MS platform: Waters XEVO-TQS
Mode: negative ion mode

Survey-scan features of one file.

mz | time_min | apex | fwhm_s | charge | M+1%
257.782 | 7.04 | 9.6e6 | 59 | - | -
258.038 | 7.04 | 9.0e6 | 57 | - | -
258.102 | 7.04 | 8.3e6 | 51 | - | -
257.462 | 7.04 | 7.9e6 | 67 | - | -
230.312 | 7.07 | 1.7e7 | 49 | - | -
236.267 | 7.07 | 7.1e6 | 16 | - | -
324.374 | 7.07 | 6.4e6 | 12 | - | -
259.447 | 7.10 | 5.8e6 | 12 | - | -
236.587 | 7.14 | 1.2e7 | 67 | - | -
313.105 | 7.14 | 9.9e6 | 65 | - | -
256.182 | 7.14 | 9.6e6 | 59 | - | -
326.807 | 7.14 | 5.4e6 | 14 | - | -
235.051 | 7.17 | 3.0e7 | 49 | - | -
133.297 | 7.17 | 1.8e7 | 14 | - | -
231.273 | 7.17 | 1.0e7 | 55 | - | -
137.268 | 7.17 | 8.7e6 | 14 | - | -
310.416 | 7.17 | 8.0e6 | 47 | - | -
156.351 | 7.17 | 6.7e6 | 14 | - | -
132.273 | 7.17 | 6.3e6 | 18 | - | -
256.246 | 7.17 | 5.9e6 | 31 | - | -
254.197 | 7.17 | 5.4e6 | 22 | - | -
135.282 | 7.21 | 1.8e7 | 18 | - | -
61.699 | 7.21 | 6.7e6 | 10 | - | -
297.674 | 7.21 | 6.3e6 | 18 | - | -
61.827 | 7.21 | 6.3e6 | 18 | - | -
334.811 | 7.21 | 6.2e6 | 12 | - | -
133.361 | 7.21 | 5.8e6 | 10 | - | -
147.194 | 7.21 | 5.7e6 | 22 | - | -
179.340 | 7.24 | 8.8e6 | 16 | - | -
135.410 | 7.24 | 7.5e6 | 20 | - | -
62.019 | 7.24 | 5.9e6 | 12 | - | -
134.258 | 7.24 | 5.5e6 | 10 | - | -
61.571 | 7.24 | 5.3e6 | 8 | - | -
61.891 | 7.27 | 8.0e6 | 12 | - | -
61.955 | 7.27 | 7.9e6 | 14 | - | -
61.635 | 7.27 | 7.0e6 | 10 | - | -
181.261 | 7.27 | 6.7e6 | 14 | - | -
805.054 | 7.27 | 4.5e6 | 12 | - | -
61.763 | 7.31 | 6.4e6 | 12 | - | -
147.001 | 7.31 | 6.2e6 | 20 | - | -
258.231 | 7.31 | 5.6e6 | 22 | - | -
740.459 | 7.38 | 5.1e6 | 12 | - | -
255.285 | 7.41 | 9.5e6 | 57 | - | -
296.649 | 7.41 | 5.3e6 | 31 | - | -
255.733 | 7.44 | 1.6e7 | 59 | - | -
255.797 | 7.44 | 1.5e7 | 71 | - | -
255.413 | 7.44 | 1.1e7 | 75 | - | -
713.892 | 7.44 | 8.7e6 | 65 | - | -
253.300 | 7.44 | 6.1e6 | 10 | - | -
258.167 | 7.44 | 6.0e6 | 16 | - | -
277.056 | 7.48 | 3.8e7 | 10 | - | -
276.992 | 7.48 | 3.6e7 | 10 | - | -
276.800 | 7.48 | 3.2e7 | 6 | - | -
276.736 | 7.48 | 2.2e7 | 10 | - | -
255.861 | 7.48 | 1.5e7 | 53 | - | -
255.989 | 7.48 | 1.3e7 | 57 | - | -
255.925 | 7.48 | 1.3e7 | 67 | - | -
256.053 | 7.48 | 1.2e7 | 61 | - | -
715.556 | 7.48 | 8.9e6 | 51 | - | -
257.398 | 7.48 | 7.8e6 | 35 | - | -
278.721 | 7.48 | 6.1e6 | 10 | - | -
227.046 | 7.51 | 2.0e7 | 12 | - | -
226.982 | 7.51 | 1.7e7 | 24 | - | -
226.854 | 7.51 | 1.5e7 | 20 | - | -
226.790 | 7.51 | 1.5e7 | 53 | - | -
226.918 | 7.51 | 1.5e7 | 45 | - | -
227.110 | 7.51 | 1.4e7 | 43 | - | -
227.175 | 7.51 | 1.2e7 | 39 | - | -
256.117 | 7.51 | 1.2e7 | 67 | - | -
226.726 | 7.51 | 1.1e7 | 63 | - | -
257.334 | 7.51 | 9.5e6 | 57 | - | -
715.620 | 7.51 | 7.7e6 | 55 | - | -
255.349 | 7.55 | 1.1e7 | 63 | - | -
715.876 | 7.55 | 7.2e6 | 20 | - | -
714.980 | 7.58 | 1.5e7 | 61 | - | -
715.108 | 7.58 | 1.4e7 | 59 | - | -
801.789 | 7.58 | 1.1e7 | 18 | - | -
339.869 | 7.58 | 7.4e6 | 8 | - | -
715.812 | 7.58 | 6.7e6 | 27 | - | -
324.438 | 7.58 | 6.3e6 | 24 | - | -
829.125 | 7.61 | 7.8e6 | 10 | - | -
169.543 | 7.61 | 7.1e6 | 10 | - | -
213.343 | 7.61 | 6.7e6 | 16 | - | -
740.139 | 7.61 | 6.2e6 | 37 | - | -
326.423 | 7.65 | 2.9e7 | 10 | - | -
253.684 | 7.65 | 2.8e7 | 10 | - | -
253.748 | 7.65 | 2.5e7 | 10 | - | -
326.359 | 7.65 | 2.4e7 | 10 | - | -
135.282 | 7.65 | 2.1e7 | 12 | - | -
253.812 | 7.65 | 2.0e7 | 14 | - | -
325.783 | 7.65 | 2.0e7 | 12 | - | -
253.876 | 7.65 | 1.8e7 | 10 | - | -
254.132 | 7.65 | 1.6e7 | 12 | - | -
325.911 | 7.65 | 1.5e7 | 16 | - | -
133.297 | 7.65 | 1.5e7 | 14 | - | -
253.940 | 7.65 | 1.5e7 | 22 | - | -
715.172 | 7.65 | 1.4e7 | 65 | - | -
715.300 | 7.65 | 1.2e7 | 55 | - | -
311.889 | 7.65 | 1.2e7 | 61 | - | -
254.068 | 7.65 | 1.1e7 | 53 | - | -
715.236 | 7.65 | 1.1e7 | 63 | - | -
254.004 | 7.65 | 1.1e7 | 57 | - | -
715.428 | 7.65 | 1.0e7 | 63 | - | -
225.189 | 7.65 | 9.6e6 | 8 | - | -
715.364 | 7.65 | 9.6e6 | 61 | - | -
311.953 | 7.65 | 9.2e6 | 77 | - | -
715.940 | 7.65 | 8.0e6 | 16 | - | -
62.019 | 7.65 | 7.8e6 | 10 | - | -
339.933 | 7.65 | 7.3e6 | 10 | - | -
61.955 | 7.65 | 6.8e6 | 8 | - | -
715.492 | 7.68 | 1.0e7 | 63 | - | -
715.684 | 7.68 | 7.3e6 | 49 | - | -
713.955 | 7.71 | 1.2e7 | 69 | - | -
226.534 | 7.82 | 6.0e6 | 45 | - | -
226.470 | 7.82 | 5.7e6 | 12 | - | -
329.753 | 7.85 | 2.6e7 | 6 | - | -
312.081 | 7.88 | 9.7e6 | 18 | - | -
157.312 | 7.88 | 9.1e6 | 67 | - | -
805.310 | 7.88 | 8.2e6 | 29 | - | -
178.764 | 7.92 | 3.6e7 | 57 | - | -
179.276 | 7.92 | 2.0e7 | 33 | - | -
181.133 | 7.92 | 1.9e7 | 51 | - | -
155.326 | 7.92 | 1.2e7 | 29 | - | -
743.148 | 7.92 | 9.9e6 | 33 | - | -
178.892 | 7.95 | 3.3e7 | 57 | - | -
179.212 | 7.95 | 2.9e7 | 55 | - | -
178.444 | 7.95 | 2.8e7 | 53 | - | -
180.941 | 7.95 | 2.2e7 | 53 | - | -
178.380 | 7.95 | 2.2e7 | 53 | - | -
180.685 | 7.95 | 2.1e7 | 49 | - | -
180.557 | 7.95 | 1.8e7 | 49 | - | -
181.261 | 7.95 | 1.4e7 | 24 | - | -
180.365 | 7.95 | 1.2e7 | 45 | - | -
801.789 | 7.95 | 1.1e7 | 10 | - | -
179.404 | 7.95 | 9.4e6 | 10 | - | -
156.351 | 7.95 | 9.1e6 | 10 | - | -
743.212 | 7.95 | 8.0e6 | 35 | - | -
213.407 | 7.95 | 5.7e6 | 10 | - | -
178.636 | 7.99 | 3.5e7 | 57 | - | -
178.572 | 7.99 | 3.4e7 | 59 | - | -
179.148 | 7.99 | 3.4e7 | 39 | - | -
180.429 | 7.99 | 1.5e7 | 45 | - | -
248.177 | 7.99 | 1.3e7 | 37 | - | -
181.325 | 7.99 | 9.8e6 | 10 | - | -
248.113 | 7.99 | 9.7e6 | 49 | - | -
225.189 | 7.99 | 7.6e6 | 16 | - | -
829.125 | 7.99 | 7.2e6 | 12 | - | -
743.468 | 7.99 | 6.6e6 | 10 | - | -
62.083 | 7.99 | 6.4e6 | 10 | - | -
178.828 | 8.02 | 3.7e7 | 55 | - | -
178.700 | 8.02 | 3.3e7 | 57 | - | -
179.084 | 8.02 | 3.3e7 | 59 | - | -
180.749 | 8.02 | 2.1e7 | 51 | - | -
180.877 | 8.02 | 2.0e7 | 55 | - | -
180.493 | 8.02 | 1.6e7 | 49 | - | -
248.049 | 8.02 | 1.4e7 | 47 | - | -
179.340 | 8.02 | 1.4e7 | 18 | - | -
169.543 | 8.02 | 1.2e7 | 10 | - | -
828.933 | 8.02 | 8.0e6 | 14 | - | -
61.763 | 8.02 | 7.8e6 | 12 | - | -
61.955 | 8.02 | 7.4e6 | 10 | - | -
805.438 | 8.02 | 7.2e6 | 8 | - | -
764.594 | 8.02 | 7.2e6 | 18 | - | -
826.180 | 8.02 | 5.9e6 | 10 | - | -
181.005 | 8.05 | 2.3e7 | 57 | - | -
180.813 | 8.05 | 2.3e7 | 53 | - | -
181.069 | 8.05 | 2.0e7 | 51 | - | -
180.621 | 8.05 | 1.8e7 | 51 | - | -
213.279 | 8.05 | 1.2e7 | 24 | - | -
212.703 | 8.05 | 9.9e6 | 37 | - | -
212.639 | 8.05 | 9.3e6 | 57 | - | -
743.340 | 8.05 | 8.7e6 | 33 | - | -
135.410 | 8.09 | 1.5e7 | 18 | - | -
224.485 | 8.09 | 1.2e7 | 45 | - | -
224.933 | 8.09 | 1.2e7 | 47 | - | -
224.677 | 8.09 | 1.2e7 | 47 | - | -
339.933 | 8.09 | 1.1e7 | 12 | - | -
224.613 | 8.09 | 1.1e7 | 47 | - | -
225.125 | 8.09 | 1.1e7 | 47 | - | -
339.997 | 8.09 | 1.1e7 | 33 | - | -
224.997 | 8.09 | 1.0e7 | 45 | - | -
339.869 | 8.09 | 1.0e7 | 14 | - | -
180.301 | 8.09 | 7.4e6 | 16 | - | -
247.537 | 8.12 | 1.3e7 | 31 | - | -
224.869 | 8.12 | 1.3e7 | 43 | - | -
178.316 | 8.12 | 1.2e7 | 47 | - | -
224.805 | 8.12 | 1.2e7 | 49 | - | -
224.549 | 8.12 | 1.1e7 | 45 | - | -
247.473 | 8.12 | 1.1e7 | 33 | - | -
247.409 | 8.12 | 1.1e7 | 29 | - | -
225.061 | 8.12 | 9.6e6 | 49 | - | -
224.421 | 8.12 | 9.6e6 | 51 | - | -
247.345 | 8.12 | 9.0e6 | 29 | - | -
249.714 | 8.12 | 7.6e6 | 20 | - | -
247.601 | 8.16 | 1.3e7 | 45 | - | -
247.665 | 8.16 | 1.3e7 | 49 | - | -
212.895 | 8.16 | 1.2e7 | 27 | - | -
224.741 | 8.16 | 1.2e7 | 59 | - | -
740.587 | 8.16 | 8.6e6 | 27 | - | -
249.842 | 8.16 | 8.5e6 | 24 | - | -
